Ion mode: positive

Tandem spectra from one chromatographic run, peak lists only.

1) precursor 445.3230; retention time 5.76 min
91.0593 93
93.0735 97
95.0891 65
105.0739 98
117.0755 61
119.0894 69
131.0893 84
143.0909 79
145.1074 100
155.0897 59
157.1078 86
159.1201 57
171.1232 58
183.1239 91

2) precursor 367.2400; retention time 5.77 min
77.0437 14
91.0584 100
103.0591 31
105.0734 14
117.0739 11
119.0529 46
119.0849 11
123.0489 12
129.0745 18
131.0907 13
141.0763 14
145.1058 18
147.0521 10
287.8599 13

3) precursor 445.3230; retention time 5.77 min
91.0589 68
93.0743 97
105.0734 76
117.0747 57
119.0898 58
131.0894 98
133.1051 73
143.0913 86
145.1060 100
169.1093 69
171.1239 65
185.1376 64
195.1228 51
207.1214 53

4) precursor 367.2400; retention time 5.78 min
77.0425 17
91.0584 100
93.0736 12
103.0589 45
105.0741 23
117.0731 21
119.0545 42
123.0495 16
129.0760 13
131.0897 13
141.0751 14
145.1072 19
167.0893 14
287.8526 13

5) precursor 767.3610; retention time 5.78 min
107.0518 1
135.0852 8
147.0851 1
173.1022 2
176.1438 1
209.1261 3
325.1869 1
457.2599 1
515.2480 1
593.2574 2
707.3375 69
708.3420 25
709.3555 4
767.3595 100

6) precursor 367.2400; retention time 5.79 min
77.0441 18
79.0580 16
91.0581 100
93.0756 21
103.0602 34
105.0717 13
117.0750 22
119.0542 50
121.0671 10
129.0751 13
141.0751 13
142.0771 11
145.1069 20
167.0920 14

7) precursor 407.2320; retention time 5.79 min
79.0523 3
109.1056 6
123.1034 6
150.0725 4
158.1075 4
213.0912 11
217.1266 26
227.1087 4
278.8824 4
298.2383 4
363.2023 41
365.2040 5
366.1049 4
407.2325 100

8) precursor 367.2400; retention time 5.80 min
77.0423 13
79.0584 13
81.0747 10
91.0586 100
93.0746 10
95.0532 9
103.0582 32
105.0753 19
117.0751 15
119.0544 32
123.0488 14
129.0754 15
131.0905 10
145.1072 16

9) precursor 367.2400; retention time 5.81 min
77.0421 17
91.0579 100
93.0733 29
103.0589 46
107.0881 14
115.0587 17
117.0744 17
119.0548 32
121.0697 14
123.0498 14
129.0717 13
131.0853 21
145.1073 19
147.0459 14

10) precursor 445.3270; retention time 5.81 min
91.0591 63
93.0742 66
105.0745 100
117.0742 52
119.0897 57
129.0756 43
131.0914 52
133.1052 61
143.0900 50
145.1068 90
155.0919 41
185.1386 52
195.1226 43
209.1404 41

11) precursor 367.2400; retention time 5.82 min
91.0583 100
92.0613 16
95.0528 22
103.0594 73
105.0715 43
117.0769 22
119.0546 45
123.0478 18
129.0753 17
145.1080 24
147.0486 22
157.1077 15
181.1047 16
287.8550 16

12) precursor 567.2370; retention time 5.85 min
107.0507 8
159.0711 58
173.1003 29
174.1071 15
187.1563 17
201.1053 8
306.1726 23
376.0859 8
405.9404 9
447.1938 27
448.1873 9
507.2123 100
508.2114 20
567.2351 9

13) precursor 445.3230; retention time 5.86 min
91.0584 51
93.0730 40
105.0742 100
119.0905 60
131.0880 28
143.0919 55
145.1061 48
157.1071 29
159.1244 36
169.1071 28
181.1075 33
183.1216 42
185.1387 30
195.1243 34

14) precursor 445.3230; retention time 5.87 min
91.0590 51
93.0732 59
95.0888 47
105.0737 100
107.0884 39
119.0884 42
131.0913 33
143.0908 60
145.1063 62
155.0898 32
157.1077 32
169.1087 37
171.1219 33
221.1426 32

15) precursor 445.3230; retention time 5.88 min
91.0599 58
93.0742 66
95.0884 51
105.0732 68
107.0887 53
117.0740 58
119.0912 79
131.0905 63
143.0906 55
145.1066 100
155.0918 39
157.1061 36
185.1393 55
209.1411 36

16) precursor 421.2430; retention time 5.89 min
70.9187 14
129.0694 13
137.1028 8
146.9888 100
147.0352 9
148.1054 10
194.0993 13
203.0400 14
203.0544 10
221.0621 44
240.2404 8
306.1436 8
321.1537 44
347.8333 13

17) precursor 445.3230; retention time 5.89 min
91.0570 38
93.0743 56
105.0736 86
119.0908 58
131.0894 65
133.1070 48
143.0896 48
145.1062 100
157.1040 40
159.1246 44
169.1086 52
171.1241 34
195.1248 35
197.1385 49

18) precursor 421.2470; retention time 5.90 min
107.0760 16
117.0630 8
141.0924 30
146.9886 100
183.1160 12
190.0941 11
197.1285 16
203.0515 24
221.0616 87
221.1984 8
321.1453 75
347.8232 36
374.1268 14
421.2499 26

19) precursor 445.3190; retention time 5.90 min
91.0595 67
93.0738 67
105.0754 86
117.0737 39
119.0926 51
129.0763 36
131.0902 60
143.0912 57
145.1069 100
155.0914 39
181.1076 41
182.1199 35
183.1245 49
195.1232 44

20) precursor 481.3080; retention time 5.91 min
70.0685 37
104.1122 37
115.0914 100
145.0688 43
149.1431 40
183.1242 35
208.9876 40
234.1164 57
238.1909 28
294.2490 38
319.9937 87
362.0431 60
409.1322 30
417.0981 44

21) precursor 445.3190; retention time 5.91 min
91.0576 44
93.0736 57
95.0912 33
105.0735 56
119.0898 61
129.0752 31
131.0907 35
143.0920 52
145.1064 100
157.1059 45
171.1253 37
183.1236 51
197.1392 32
209.1380 37

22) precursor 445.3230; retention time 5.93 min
91.0590 92
93.0742 81
105.0744 99
107.0879 94
119.0912 79
131.0890 69
133.1081 74
143.0927 80
145.1078 100
155.0889 66
157.1055 96
171.1227 78
197.1404 70
211.1550 76

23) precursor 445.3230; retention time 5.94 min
91.0598 51
93.0743 33
95.0893 47
105.0747 100
107.0888 37
119.0878 34
131.0915 42
143.0913 51
145.1041 46
157.1035 30
159.1240 37
169.1079 30
171.1268 27
183.1243 26

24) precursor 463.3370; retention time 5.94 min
91.0588 83
95.0909 66
105.0743 100
119.0896 85
143.0905 62
145.1071 84
147.1232 61
155.0873 65
157.1073 81
159.1229 66
169.1065 87
171.1213 62
183.1218 78
197.1392 61

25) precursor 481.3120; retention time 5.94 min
70.0706 14
71.0893 15
84.0471 35
86.0988 10
91.0582 10
102.0556 49
104.0609 9
115.0913 100
118.0957 10
144.0552 14
146.0679 18
146.1022 11
197.0744 28
291.8689 10

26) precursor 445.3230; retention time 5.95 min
91.0587 46
93.0745 46
95.0881 29
105.0743 100
107.0903 33
119.0906 53
129.0773 34
131.0904 83
143.0903 60
145.1054 47
157.1068 50
159.1221 37
183.1231 33
195.1232 55

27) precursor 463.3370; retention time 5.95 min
91.0584 46
93.0741 54
105.0741 61
119.0920 57
133.1062 52
143.0920 52
145.1068 100
147.1226 40
157.1090 44
159.1209 37
169.1085 46
183.1220 51
185.1400 68
197.1396 42

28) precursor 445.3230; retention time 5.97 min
91.0595 49
93.0725 61
105.0746 60
107.0887 39
117.0737 63
119.0903 50
131.0920 55
145.1072 100
155.0925 40
157.1095 40
169.1075 42
171.1243 51
195.1256 47
209.1396 50

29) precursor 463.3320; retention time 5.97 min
91.0607 87
93.0741 44
95.0904 42
105.0742 83
107.0904 60
117.0761 41
119.0914 86
129.0764 42
143.0911 54
145.1066 100
155.0912 49
157.1062 71
171.1252 49
211.1555 42

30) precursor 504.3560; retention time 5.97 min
84.0504 11
86.1026 11
109.1064 3
133.0340 3
137.0729 41
187.0041 4
195.1481 9
248.1009 3
269.0070 3
398.2485 8
405.1069 4
438.9367 5
445.8017 9
504.3517 100

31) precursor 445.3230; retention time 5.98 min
91.0586 59
93.0739 45
95.0876 40
105.0742 100
117.0729 53
119.0897 78
129.0742 43
131.0891 68
133.1061 91
143.0899 65
145.1051 82
181.1062 49
185.1405 42
195.1246 39

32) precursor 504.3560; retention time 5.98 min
86.1004 7
105.0741 8
118.0766 6
118.0854 8
127.0986 11
127.1171 8
137.0759 100
138.0809 8
193.0974 6
297.0458 8
328.1892 25
379.2396 7
486.3346 22
504.3562 85

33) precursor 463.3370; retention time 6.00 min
91.0579 78
93.0743 50
95.0897 70
105.0754 80
119.0898 55
131.0892 73
143.0914 81
145.1068 100
157.1096 59
159.1213 54
171.1227 57
183.1229 73
185.1374 47
195.1243 53

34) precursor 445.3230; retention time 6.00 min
91.0577 47
93.0747 100
95.0898 50
105.0741 79
107.0895 58
117.0758 47
119.0887 60
121.1064 50
131.0915 93
133.1082 46
143.0931 73
145.1072 89
159.1236 71
209.1411 55

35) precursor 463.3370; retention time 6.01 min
79.0588 56
93.0738 84
105.0748 74
107.0910 57
119.0908 68
133.1072 65
143.0892 54
145.1064 100
157.1075 72
159.1240 91
171.1215 93
183.1218 91
185.1393 64
197.1368 71

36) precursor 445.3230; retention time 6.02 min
91.0591 77
93.0738 42
95.0918 55
105.0745 70
107.0920 49
119.0892 36
131.0912 73
133.1060 38
143.0912 53
145.1068 100
159.1244 43
183.1223 41
197.1392 39
235.1564 36

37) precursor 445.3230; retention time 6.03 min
91.0579 63
93.0750 75
95.0894 51
105.0750 100
119.0903 50
131.0901 67
133.1053 55
143.0908 59
145.1060 81
157.1030 40
171.1214 65
183.1243 41
185.1402 52
209.1423 42

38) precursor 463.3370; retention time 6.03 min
91.0584 55
93.0744 53
105.0736 50
107.0904 35
117.0747 30
119.0905 45
131.0925 30
133.1051 53
143.0920 33
145.1057 100
157.1062 46
171.1215 48
197.1395 43
209.1406 29

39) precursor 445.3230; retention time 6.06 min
91.0577 78
93.0755 73
95.0889 50
105.0738 100
119.0907 78
131.0910 66
133.1062 48
143.0918 52
145.1061 72
169.1075 45
171.1211 45
181.1040 52
183.1228 58
196.1286 47

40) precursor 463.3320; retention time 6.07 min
91.0586 54
93.0734 62
95.0888 55
105.0734 69
119.0916 64
131.0898 69
143.0920 59
145.1058 100
159.1212 53
169.1086 45
171.1226 45
183.1236 60
185.1374 49
209.1396 57

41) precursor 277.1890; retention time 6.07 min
122.0350 18
131.0858 29
132.9086 79
133.9163 67
133.9693 21
149.9106 76
150.9176 33
151.9251 35
161.0977 17
167.9249 29
179.1129 94
217.1701 31
218.9225 25
235.1777 100

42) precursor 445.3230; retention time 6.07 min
91.0590 53
93.0738 54
105.0754 100
117.0748 54
119.0910 55
131.0920 76
143.0923 82
145.1071 71
155.0910 51
169.1048 50
171.1202 78
183.1236 50
195.1225 81
209.1413 54

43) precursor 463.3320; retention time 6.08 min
91.0591 60
95.0890 36
105.0745 86
131.0906 61
133.1056 41
143.0902 60
145.1057 100
157.1067 59
159.1215 37
169.1065 39
171.1254 50
183.1208 56
185.1398 42
197.1358 38

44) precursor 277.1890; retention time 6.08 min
91.0595 21
127.0565 20
131.0766 28
132.9104 71
133.9164 98
149.9132 73
150.9198 66
151.9294 26
167.9251 21
179.1141 100
180.1166 38
220.1390 22
235.1765 96
236.1780 36

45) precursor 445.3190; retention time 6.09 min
91.0586 55
93.0747 65
95.0884 43
105.0746 83
117.0746 38
119.0910 72
131.0890 58
145.1071 100
157.1044 40
159.1217 37
181.1063 44
183.1246 41
195.1238 41
197.1382 49

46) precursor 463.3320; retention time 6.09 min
91.0582 65
93.0744 58
95.0893 64
105.0740 96
119.0894 69
129.0754 48
131.0900 61
143.0899 71
145.1084 100
157.1079 50
159.1234 69
169.1080 68
171.1231 56
197.1397 82

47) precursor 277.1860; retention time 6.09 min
123.0484 19
132.9079 85
133.9146 100
149.9123 80
150.9228 33
151.9259 23
167.9237 35
179.1132 91
180.1153 15
201.0521 16
217.1665 12
219.1482 11
235.1780 67
236.1810 12

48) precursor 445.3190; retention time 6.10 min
91.0573 80
93.0746 82
95.0894 43
105.0736 100
117.0747 47
119.0918 61
131.0916 88
143.0916 74
145.1068 100
155.0910 58
167.0888 40
171.1255 40
183.1244 52
263.1896 49

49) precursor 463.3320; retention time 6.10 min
91.0576 100
105.0745 63
131.0879 68
133.1102 43
143.0898 52
145.1068 77
157.1076 48
159.1236 47
169.1024 47
171.1252 59
181.1012 50
183.1225 47
185.1377 80
197.1392 42

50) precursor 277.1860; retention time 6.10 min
132.9072 68
133.9190 51
141.0725 17
149.9112 39
151.9277 30
163.0828 18
167.9301 38
179.1105 100
180.1175 15
181.1134 24
185.9242 16
201.0563 18
235.1759 86
236.1901 41

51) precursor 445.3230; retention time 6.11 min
91.0585 65
93.0749 41
105.0758 100
117.0750 39
119.0896 88
121.1056 52
143.0897 59
145.1069 90
155.0941 31
157.1054 52
169.1070 32
171.1228 36
183.1210 46
223.1543 41

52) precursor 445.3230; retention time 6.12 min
91.0579 51
93.0749 50
105.0759 100
107.0900 39
117.0744 43
119.0915 39
131.0911 52
143.0924 59
145.1039 99
157.1079 54
169.1060 58
183.1234 41
195.1236 47
197.1407 41

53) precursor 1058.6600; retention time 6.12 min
252.0991 2
463.2634 4
594.3635 3
595.3724 1
707.4466 6
742.4898 2
743.4896 2
814.4417 2
814.4824 7
832.4907 2
945.5610 4
946.5900 2
947.5726 1
1058.6627 100

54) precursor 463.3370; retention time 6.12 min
95.0898 100
105.0741 92
117.0725 60
119.0906 76
121.1087 63
133.1065 80
143.0895 58
145.1063 98
157.1072 55
159.1241 60
171.1225 72
183.1274 59
197.1365 65
199.1523 61

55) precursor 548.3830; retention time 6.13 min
137.0745 33
138.1645 2
154.0892 1
154.1339 1
266.1231 3
290.1269 4
308.1133 6
308.1343 10
309.1305 3
360.2339 3
390.0849 3
406.3001 3
434.3036 5
548.3859 100

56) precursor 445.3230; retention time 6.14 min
91.0590 82
93.0739 85
105.0745 98
107.0904 48
117.0765 51
119.0889 85
131.0910 79
143.0919 71
145.1065 100
159.1224 73
181.1088 40
183.1244 54
195.1237 42
223.1532 39

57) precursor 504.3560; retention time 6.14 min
103.0478 6
137.0737 78
138.0731 4
175.0679 5
196.0136 4
214.0979 3
251.0687 7
255.1688 3
390.2715 16
391.2794 3
429.7965 5
486.3580 12
487.3556 4
504.3574 100

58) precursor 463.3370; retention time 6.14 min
91.0592 60
93.0753 54
95.0906 63
105.0740 100
107.0886 51
117.0751 40
119.0903 48
129.0744 44
131.0902 73
133.1066 47
143.0922 66
145.1078 72
171.1232 43
183.1242 54

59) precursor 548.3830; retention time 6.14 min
137.0742 27
138.0716 3
147.0558 2
194.0500 2
202.1117 1
208.9911 2
264.0533 2
266.1170 2
290.1178 4
308.1328 7
322.1496 2
406.2998 5
434.2941 2
548.3824 100

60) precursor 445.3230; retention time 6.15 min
91.0590 46
93.0742 67
95.0883 61
105.0731 72
107.0901 82
117.0737 48
119.0880 71
131.0912 74
133.1058 43
143.0910 80
145.1058 100
157.1058 62
183.1261 59
197.1422 47
